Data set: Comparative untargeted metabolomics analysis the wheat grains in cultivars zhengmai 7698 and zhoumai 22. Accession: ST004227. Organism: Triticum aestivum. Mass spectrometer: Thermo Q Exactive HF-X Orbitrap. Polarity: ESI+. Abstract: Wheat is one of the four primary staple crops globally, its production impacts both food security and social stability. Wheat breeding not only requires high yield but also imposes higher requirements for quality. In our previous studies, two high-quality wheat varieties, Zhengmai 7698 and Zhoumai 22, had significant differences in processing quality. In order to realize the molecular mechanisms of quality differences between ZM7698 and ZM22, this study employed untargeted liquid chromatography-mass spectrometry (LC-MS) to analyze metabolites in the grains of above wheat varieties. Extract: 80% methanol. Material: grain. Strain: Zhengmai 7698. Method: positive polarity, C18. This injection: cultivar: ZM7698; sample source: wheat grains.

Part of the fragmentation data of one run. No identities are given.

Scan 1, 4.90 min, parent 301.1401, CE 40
Product m/z	I(rel)
258.0518	1.00

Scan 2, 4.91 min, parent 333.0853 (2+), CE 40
Product m/z	I(rel)
333.0826	1.00
236.0443	0.24
242.0551	0.19
252.0573	0.18
263.0601	0.13
98.9757	0.12
171.0634	0.12
234.9904	0.11
219.0170	0.10
182.0334	0.10
254.0555	0.09
158.9969	0.09
85.0290	0.09
97.0288	0.09
214.7936	0.09
287.1093	0.09
164.0226	0.07
191.0388	0.06
69.0343	0.06
212.0448	0.06
81.0341	0.06
317.0714	0.05
127.0391	0.05
261.0284	0.05
236.5472	0.05
237.0278	0.05
214.8202	0.05
109.0290	0.05

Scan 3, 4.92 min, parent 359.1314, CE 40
Product m/z	I(rel)
345.1306	1.00
359.1303	0.53
132.0445	0.20
302.1249	0.13
259.1192	0.11
151.0616	0.10
284.1143	0.09
327.0502	0.07
201.0193	0.07
346.1340	0.06
194.0686	0.05
242.0934	0.04
134.0600	0.04
257.1044	0.04
183.0074	0.04
327.1213	0.03

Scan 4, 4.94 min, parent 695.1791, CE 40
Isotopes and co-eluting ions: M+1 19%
Product m/z	I(rel)
695.1760	1.00
300.9424	0.45
300.9906	0.44
525.7343	0.33
386.6528	0.32
607.5547	0.30
87.9779	0.25

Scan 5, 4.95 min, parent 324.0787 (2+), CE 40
Product m/z	I(rel)
293.0781	1.00
324.0751	0.59
217.1012	0.32
163.0390	0.26
252.0573	0.25
98.9759	0.21
178.0589	0.16
293.5804	0.15
219.0194	0.14
177.0565	0.12
123.0557	0.12
300.9604	0.11
85.0292	0.11
97.0287	0.10
127.0394	0.10
55.0550	0.10
309.9031	0.09
158.9971	0.09
170.9968	0.09
179.0609	0.09
109.0286	0.08
201.0075	0.07
81.0341	0.07
110.9757	0.07
146.0320	0.06
162.0552	0.06
219.8695	0.06
315.0747	0.06

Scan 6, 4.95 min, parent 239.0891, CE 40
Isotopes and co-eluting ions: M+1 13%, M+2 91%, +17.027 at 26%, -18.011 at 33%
Product m/z	I(rel)
239.0903	1.00
224.9285	0.08
151.0389	0.06
84.9600	0.06
124.0394	0.05
182.0816	0.05
179.0710	0.05
113.0350	0.05
197.0817	0.05
81.0704	0.05
70.0660	0.05
204.0673	0.04
95.0859	0.04
193.0855	0.04
114.9111	0.04
136.0753	0.04
110.0602	0.04
107.0499	0.04
221.0435	0.04
180.0756	0.04
89.0596	0.04
83.0864	0.03
109.1011	0.03
181.0480	0.03
106.0483	0.03

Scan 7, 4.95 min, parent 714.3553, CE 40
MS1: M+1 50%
Product m/z	I(rel)
216.7470	1.00
714.3549	0.55
400.2320	0.36
238.1801	0.30
300.9710	0.29
220.1702	0.25
562.2831	0.21
244.1783	0.13
223.2579	0.11
104.9927	0.09
112.8499	0.09
106.1303	0.09

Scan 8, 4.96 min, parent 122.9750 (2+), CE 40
Product m/z	I(rel)
214.7695	1.00
72.9376	0.16
95.0494	0.15
106.9437	0.11
90.9035	0.11
62.3981	0.11
113.0191	0.09
145.3122	0.08
63.1023	0.08

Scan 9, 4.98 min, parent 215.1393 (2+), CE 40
Product m/z	I(rel)
116.0709	1.00
72.0814	0.54
70.0658	0.15
186.9360	0.05
300.9565	0.05
55.0551	0.05
168.9259	0.04
200.9521	0.04
74.0970	0.03

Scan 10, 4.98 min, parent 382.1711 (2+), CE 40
Product m/z	I(rel)
220.1184	1.00
90.0554	0.34
202.1083	0.24
300.9788	0.11
184.0979	0.11
382.1717	0.09
136.0616	0.07
62.4510	0.06
85.0291	0.06
116.0345	0.06
221.1218	0.06
367.9752	0.05
711.3812	0.05
203.0535	0.05
70.0659	0.04
300.9372	0.04
176.9676	0.04
97.0286	0.04
166.0875	0.03
239.0044	0.03
142.0858	0.03
85.0652	0.03
124.0761	0.03
120.0806	0.03
303.0673	0.03

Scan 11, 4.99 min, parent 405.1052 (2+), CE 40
Product m/z	I(rel)
374.1049	1.00
288.1144	0.29
374.6066	0.29
214.8690	0.27
219.0178	0.22
214.8957	0.21
109.0290	0.16
98.9760	0.16
85.0291	0.15
333.0861	0.15
243.1042	0.14
242.1010	0.13
287.1109	0.12
158.9976	0.11
304.0819	0.11
279.0401	0.10
182.0338	0.10
173.0296	0.10
191.0397	0.10
236.0458	0.09
252.0581	0.09
97.0293	0.09
164.0238	0.09
201.0081	0.09
237.0295	0.08
70.0659	0.08
324.0778	0.08
335.0803	0.08

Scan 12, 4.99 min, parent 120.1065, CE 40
Product m/z	I(rel)
103.0545	1.00
93.0703	0.30
110.8424	0.18
76.0959	0.18
